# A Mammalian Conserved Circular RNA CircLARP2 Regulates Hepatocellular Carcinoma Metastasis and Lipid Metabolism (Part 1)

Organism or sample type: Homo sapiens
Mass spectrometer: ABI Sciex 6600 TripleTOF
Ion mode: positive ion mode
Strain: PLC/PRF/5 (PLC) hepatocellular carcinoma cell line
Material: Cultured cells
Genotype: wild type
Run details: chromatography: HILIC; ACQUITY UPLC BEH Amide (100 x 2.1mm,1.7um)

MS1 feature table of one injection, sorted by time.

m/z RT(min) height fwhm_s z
649.5148 12.36 1.4e7 9 1
792.6713 12.36 5.7e6 8 1
675.5307 12.36 2.1e6 13 1
264.2680 12.38 1.6e7 10 1
954.7222 12.38 1.4e7 7 1
854.6612 12.38 1.3e7 12 1
627.5335 12.38 1.2e7 10 1
972.7331 12.38 1.2e7 7 1
1179.8434 12.38 1.1e7 7 1
612.6068 12.38 1.1e7 7 1
648.6271 12.38 8.4e6 6 1
644.5600 12.38 7.8e6 8 1
1151.8093 12.38 7.6e6 8 1
672.5907 12.38 5.4e6 6 1
665.4894 12.38 2.2e6 8 -
311.2361 12.38 2.2e6 10 -
1218.7378 12.38 2.0e6 9 -
1172.7341 12.39 4.5e6 7 1
518.5287 12.39 2.1e6 6 -
669.5443 12.39 2.0e6 9 -
646.6116 12.40 6.1e6 6 1
665.5855 12.40 3.5e6 7 -
1548.2642 12.40 3.3e6 8 -
1470.9376 12.40 2.9e6 6 1
788.6703 12.40 2.6e6 3 -
686.6049 12.40 2.5e6 8 -
653.5484 12.41 2.5e6 10 -
1090.7593 12.44 2.7e7 6 1
631.5651 12.44 1.5e7 7 1
860.6509 12.44 7.4e6 6 1
876.6830 12.44 5.2e6 15 1
928.7054 12.44 5.0e6 6 1
1153.8266 12.44 4.9e6 6 1
691.5253 12.44 4.2e6 10 1
794.5645 12.44 4.2e6 7 1
686.5701 12.44 4.1e6 8 1
946.7165 12.44 3.8e6 7 1
812.6499 12.44 3.7e6 10 -
1361.8623 12.44 3.7e6 7 1
586.5912 12.44 3.5e6 6 1
821.6157 12.44 3.0e6 14 -
737.5442 12.44 2.9e6 7 1
1549.2682 12.44 2.8e6 6 -
341.3045 12.44 2.8e6 10 -
828.5867 12.44 2.6e6 8 1
766.6541 12.44 2.1e6 7 1
1125.7960 12.44 1.7e6 7 -
1146.7249 12.45 4.6e6 6 1
1339.8805 12.45 1.6e6 7 1
846.6332 12.47 7.3e6 8 1
812.5896 12.47 6.3e6 8 1
864.6048 12.47 1.7e6 8 -
872.6487 12.48 1.0e7 6 1
782.5649 12.48 5.5e6 11 1
761.6234 12.48 4.5e6 15 -
620.5964 12.48 3.7e6 10 1
810.5966 12.48 3.4e6 19 -
938.6587 12.48 2.5e6 6 1
660.5886 12.48 1.9e6 6 -
602.5470 12.49 5.1e6 6 1
588.5705 12.49 3.0e6 7 -
628.5629 12.49 2.5e6 4 -
580.5653 12.49 2.2e6 7 1
562.5547 12.51 8.1e6 7 1
942.6919 12.51 2.3e6 9 -
1335.8475 12.51 2.1e6 7 -
726.5392 12.53 7.2e6 6 1
667.5257 12.53 2.1e6 10 1
819.6497 12.56 1.7e7 6 1
622.6120 12.56 1.2e7 6 1
616.6010 12.56 7.5e6 6 1
890.6613 12.56 6.1e6 8 1
787.6377 12.56 5.7e6 11 -
794.6407 12.56 5.6e6 9 1
563.5380 12.56 5.4e6 7 1
367.3200 12.56 4.0e6 7 1
568.5653 12.56 4.0e6 6 1
1434.1244 12.56 3.8e6 6 1
778.5703 12.56 3.2e6 6 1
834.6217 12.56 3.2e6 4 1
1373.8624 12.56 2.7e6 5 1
364.2603 12.56 2.5e6 7 -
709.5134 12.56 1.8e6 11 -
645.5806 12.56 1.6e6 7 1
778.6535 12.57 1.6e7 6 1
757.5919 12.57 1.3e7 8 -
796.6640 12.57 1.0e7 6 1
666.6382 12.57 8.0e6 6 1
828.6890 12.57 7.5e6 5 1
619.5648 12.57 6.6e6 7 1
1482.1203 12.57 3.2e6 6 -
1486.1536 12.57 3.0e6 5 1
1504.2007 12.57 2.8e6 6 1
1490.1503 12.57 2.8e6 6 1
831.6930 12.57 2.3e6 6 1
1482.9394 12.57 2.0e6 6 1
1484.1294 12.57 1.9e6 6 -
1504.9208 12.57 1.7e6 5 1
262.2523 12.57 1.6e6 6 -
826.6648 12.58 1.9e7 8 1
651.5523 12.58 3.6e6 5 1
693.5401 12.58 2.3e6 5 1
657.5812 12.58 2.2e6 7 1
1530.2192 12.58 2.1e6 7 1
480.5130 12.58 1.6e6 6 -
802.6882 12.59 1.1e7 6 1
944.7084 12.59 8.7e6 7 1
798.5980 12.59 4.5e6 5 1
654.5782 12.59 3.7e6 5 1
768.5214 12.59 2.5e6 7 -
1460.1395 12.60 1.8e7 6 1
614.5860 12.60 8.3e6 6 1
1227.8962 12.60 6.5e6 4 1
792.6341 12.60 5.6e6 12 1
1347.8474 12.60 4.7e6 5 1
1483.1246 12.60 3.3e6 6 -
810.6813 12.60 2.8e6 7 -
770.6480 12.60 2.4e6 5 1
632.5961 12.60 2.2e6 6 1
251.1999 12.60 2.1e6 45 -
888.6828 12.60 1.8e6 6 -
1510.1533 12.60 1.8e6 4 1
603.4607 12.62 2.7e7 6 1
648.5184 12.62 2.1e7 4 1
786.6358 12.62 2.1e7 22 -
625.4425 12.62 2.1e7 5 1
780.5885 12.62 1.8e7 7 1
392.2914 12.62 1.6e7 7 1
339.2888 12.62 1.4e7 8 1
462.2969 12.62 5.7e6 8 1
1017.7901 12.62 5.4e6 6 1
641.4167 12.62 4.5e6 4 1
294.3149 12.62 4.1e6 9 1
1010.6874 12.62 3.9e6 4 1
752.6362 12.62 3.6e6 7 1
640.6225 12.62 3.0e6 4 1
393.2263 12.62 2.5e6 5 -
308.2938 12.62 2.3e6 11 -
387.2885 12.62 2.1e6 6 -
466.3284 12.62 2.0e6 4 -
307.2987 12.62 2.0e6 6 -
590.5848 12.62 1.9e6 5 -
648.6271 12.63 7.0e6 9 1
863.6704 12.63 3.7e6 7 -
613.6092 12.63 3.7e6 8 -
1325.8655 12.63 3.3e6 7 1
792.6700 12.63 3.3e6 9 -
1724.2825 12.63 1.9e6 4 1
1543.2496 12.64 1.6e7 5 1
591.4944 12.64 8.1e6 4 1
1702.3008 12.64 6.8e6 4 1
1193.9473 12.64 3.2e6 3 1
600.6070 12.64 1.7e6 4 -
264.2680 12.65 1.3e7 9 -
1565.2320 12.65 3.3e6 3 1
1588.3186 12.65 2.2e6 4 -
862.6662 12.67 9.7e6 8 -
612.6066 12.67 8.2e6 8 -
706.5733 12.67 5.4e6 7 -
777.5956 12.67 3.4e6 9 -
795.6724 12.69 1.7e7 8 1
1637.3441 12.69 3.2e6 5 -
1637.8448 12.69 2.9e6 3 2
1648.3407 12.70 4.7e6 6 1
1639.3453 12.70 3.4e6 4 -
265.2713 12.70 2.8e6 7 -
1404.1695 12.70 2.5e6 5 -
1587.3110 12.70 2.5e6 6 -
707.5756 12.70 2.4e6 6 -
203.5419 12.70 2.0e6 5 -
203.5465 12.70 1.7e6 8 -
586.5911 12.72 4.2e6 6 -
928.7069 12.73 2.5e7 6 1
851.6350 12.73 1.4e7 10 1
551.5024 12.73 7.1e6 10 -
832.6552 12.73 5.2e6 9 2
968.6997 12.73 5.1e6 7 1
552.5057 12.73 4.4e6 6 -
615.5690 12.73 3.9e6 11 -
226.1195 12.73 2.9e6 11 -
812.6126 12.73 2.4e6 9 -
1136.8005 12.75 7.4e6 8 1
1655.3377 12.75 6.7e6 6 1
758.5969 12.75 5.0e6 8 -
1569.2616 12.75 2.8e6 3 1
217.9291 12.75 2.8e6 13 -
1613.3255 12.75 2.2e6 8 -
706.5376 12.75 2.0e6 12 -
1630.3285 12.76 1.2e7 8 1
826.6252 12.76 4.2e6 10 -
1622.3231 12.76 3.1e6 8 1
877.6854 12.76 2.0e6 6 -
645.5428 12.77 2.9e6 8 -
820.1501 12.77 2.9e6 10 -
874.6302 12.77 2.8e6 6 -
1229.4922 12.77 2.5e6 4 -
1574.3304 12.79 1.2e7 6 1
769.6561 12.79 6.5e6 7 1
1604.3104 12.79 5.8e6 5 1
341.3043 12.79 4.4e6 8 -
650.6432 12.79 3.2e6 6 -
734.5651 12.79 1.8e6 39 -
747.5709 12.79 1.7e6 12 -
591.5690 12.80 4.0e6 11 1
880.6174 12.80 2.4e6 11 -
892.6760 12.81 1.8e7 9 1
313.2728 12.81 1.6e7 7 1
825.6189 12.81 7.6e6 9 -
782.6037 12.81 6.1e6 10 1
918.6913 12.81 5.9e6 9 1
662.5698 12.81 4.4e6 10 -
661.6112 12.81 4.1e6 6 1
1405.1713 12.81 3.1e6 6 -
848.6152 12.81 3.1e6 5 1
629.5483 12.81 2.9e6 12 -
577.5177 12.83 2.6e7 9 1
612.5546 12.83 2.0e7 7 1
633.4836 12.83 7.5e6 6 1
840.6348 12.83 5.0e6 10 1
1212.0313 12.83 4.6e6 5 1
750.5754 12.83 4.3e6 8 -
667.5257 12.83 3.7e6 6 1
872.6343 12.83 3.6e6 17 -
1430.1849 12.83 3.3e6 11 1
640.5782 12.83 3.1e6 5 -
719.5758 12.83 2.5e6 12 -
854.6009 12.83 2.3e6 11 -
1404.1687 12.83 2.0e6 6 -
944.7071 12.83 1.8e6 6 -
1238.0480 12.84 5.1e6 6 1
1110.7838 12.84 4.4e6 6 1
1163.8120 12.84 3.1e6 6 1
956.7281 12.84 2.3e6 6 -
624.6268 12.84 2.2e6 5 -
864.6426 12.86 2.3e7 12 1
846.6208 12.86 6.6e6 11 1
720.5874 12.86 2.3e6 26 -
693.5623 12.86 2.0e6 7 -
778.5691 12.86 1.6e6 4 -
839.6312 12.87 1.5e7 9 -
659.4994 12.87 1.1e7 7 1
994.7138 12.87 9.6e6 6 1
820.6558 12.87 7.6e6 12 1
861.6807 12.87 5.8e6 9 -
1148.8015 12.87 5.6e6 6 1
1185.7938 12.87 4.0e6 6 1
758.5673 12.87 4.0e6 47 -
666.6012 12.87 3.9e6 5 1
575.5002 12.87 3.7e6 8 1
621.5438 12.87 3.0e6 6 -
768.5858 12.87 2.7e6 14 1
764.6405 12.87 2.5e6 6 -
644.6320 12.87 2.3e6 6 -
752.5543 12.88 1.7e6 17 -
1264.0641 12.89 2.3e6 5 1
890.6584 12.91 1.0e7 11 1
827.6679 12.91 7.4e6 9 1
1170.7837 12.91 3.8e6 6 1
1456.1999 12.91 3.7e6 6 1
796.6174 12.91 3.5e6 15 1
552.5703 12.91 3.4e6 7 1
784.6161 12.91 2.6e6 12 -
582.5807 12.91 2.1e6 5 -
833.1583 12.91 2.0e6 7 -
851.6347 12.92 1.3e7 9 1
776.5938 12.92 5.0e6 13 1
1242.5035 12.92 2.8e6 4 1
1243.0045 12.92 2.0e6 5 2
1649.3439 12.93 1.8e6 7 1
903.6516 12.95 4.2e6 9 1
900.6820 12.95 2.4e6 8 1
618.6166 12.96 8.0e6 7 1
789.6564 12.96 8.0e6 6 1
1104.7748 12.96 7.7e6 7 1
848.6526 12.96 2.8e6 7 1
783.5688 12.96 2.3e6 16 -
771.6382 12.96 2.0e6 8 -
1122.7850 12.98 2.0e7 7 1
1144.7667 12.98 1.9e7 7 1
1154.8108 12.98 3.6e6 7 1
808.5805 12.98 1.7e6 16 -
896.6487 12.99 3.5e6 6 1
1176.7933 12.99 2.6e6 7 1
668.6531 12.99 2.0e6 6 1
806.6037 12.99 1.8e6 7 -
810.5949 12.99 1.7e6 8 -
874.6663 13.00 2.0e7 7 1
864.6830 13.00 4.6e6 9 1
782.5647 13.00 4.6e6 14 -
766.5710 13.00 1.9e6 18 -
996.7300 13.02 1.1e7 5 1
669.5414 13.02 4.2e6 5 1
658.5517 13.02 3.3e6 5 1
656.5945 13.02 2.4e6 5 1
601.5162 13.02 2.2e6 17 -
674.6045 13.02 2.1e6 5 1
677.5459 13.02 2.0e6 5 1
650.6427 13.03 9.7e6 7 1
634.6118 13.03 8.7e6 5 1
584.5752 13.03 7.4e6 6 1
796.5806 13.03 3.2e6 11 1
1262.1681 13.03 2.6e6 5 -
748.5816 13.03 2.1e6 6 1
664.6334 13.03 2.0e6 5 -
1518.9364 13.03 1.9e6 6 1
708.5099 13.03 1.6e6 28 -
974.7478 13.04 1.4e7 7 1
236.2367 13.04 4.4e6 9 -
1496.9541 13.04 3.8e6 7 1
1236.1524 13.04 3.2e6 5 1
804.6453 13.04 3.0e6 10 1
825.6550 13.04 2.8e6 8 -
1366.8980 13.04 2.5e6 5 -
1387.8781 13.04 2.4e6 7 1
822.5959 13.04 1.9e6 5 1
629.5488 13.04 1.8e6 9 -
664.5860 13.04 1.7e6 14 1
612.6064 13.08 2.3e7 6 1
1642.3357 13.08 2.1e7 5 1
594.5807 13.08 2.0e7 7 1
800.6140 13.08 2.0e7 12 1
848.6350 13.08 1.8e7 7 1
648.6250 13.08 1.7e7 9 1
616.5624 13.08 1.6e7 8 1
855.7380 13.08 1.5e7 6 1
633.5802 13.08 9.3e6 11 1
948.7324 13.08 7.6e6 7 1
659.5957 13.08 6.8e6 13 1
558.5596 13.08 6.2e6 6 1
624.6275 13.08 5.8e6 7 1
787.6048 13.08 5.1e6 27 -
970.7137 13.08 4.7e6 6 1
709.6109 13.08 4.4e6 7 1
1426.2360 13.08 4.4e6 5 1
829.7050 13.08 3.4e6 5 1
1620.3505 13.08 3.4e6 6 -
854.7196 13.08 3.2e6 6 -
600.6065 13.08 2.7e6 8 1
1365.8882 13.08 2.6e6 12 -
894.6321 13.08 2.2e6 8 1
759.5709 13.08 2.2e6 45 -
466.4975 13.08 1.8e6 7 1
282.2784 13.09 4.0e6 12 1
520.5078 13.09 2.5e6 61 -
775.6018 13.12 1.4e7 12 -
902.6979 13.12 5.2e6 9 1
918.6936 13.12 2.7e6 9 1
703.5737 13.12 1.6e6 22 -
744.5876 13.14 1.3e7 23 1
788.6135 13.14 1.2e7 42 1
1616.3199 13.14 8.6e6 6 1
506.4710 13.14 8.0e6 6 1
1136.8003 13.14 6.2e6 6 1
1321.8704 13.14 5.6e6 6 1
1478.2663 13.14 4.9e6 5 1
1118.7900 13.14 3.5e6 7 1
623.6148 13.14 3.1e6 7 -
683.5956 13.14 3.0e6 6 -
1356.9077 13.14 2.8e6 8 1
1590.3048 13.15 6.6e6 5 1
633.6329 13.15 4.2e6 12 1
1621.3473 13.15 3.9e6 10 1
1377.8358 13.15 2.4e6 9 1
824.6139 13.16 1.2e7 7 1
586.5907 13.16 9.1e6 7 1
1452.2512 13.16 7.8e6 5 1
1314.1986 13.16 6.9e6 5 1
690.6495 13.16 4.9e6 6 -
598.5907 13.16 2.5e6 6 1
463.4472 13.17 2.4e7 6 1
610.5907 13.17 1.5e7 6 1
830.6615 13.17 1.2e7 20 1
622.6109 13.17 7.1e6 6 -
894.6922 13.17 6.4e6 19 1
986.7479 13.17 4.9e6 7 1
823.6262 13.17 4.4e6 8 -
684.5680 13.17 4.4e6 9 1
691.6728 13.17 4.3e6 6 1
968.7370 13.17 3.5e6 6 1
644.6321 13.17 3.2e6 7 1
830.7263 13.17 2.9e6 5 -
794.6054 13.17 2.6e6 11 -
652.6226 13.17 2.4e6 5 1
747.7319 13.17 1.7e6 6 1
262.2523 13.19 1.4e7 9 1
1288.1840 13.19 5.8e6 6 1
899.6664 13.19 2.4e6 11 -
892.6761 13.19 2.4e6 9 1
280.2628 13.19 2.0e6 10 -
1008.7302 13.20 3.7e6 7 1
366.1387 13.20 2.6e6 6 -
664.6335 13.20 1.6e6 6 -
620.5963 13.21 2.0e7 7 1
811.6637 13.21 1.7e7 5 1
584.5754 13.21 5.9e6 5 1
801.6534 13.23 1.9e7 5 -
898.6642 13.23 4.2e6 9 -
1263.1731 13.23 2.6e6 4 1
658.5519 13.23 2.5e6 6 1
960.7324 13.24 2.4e7 6 1
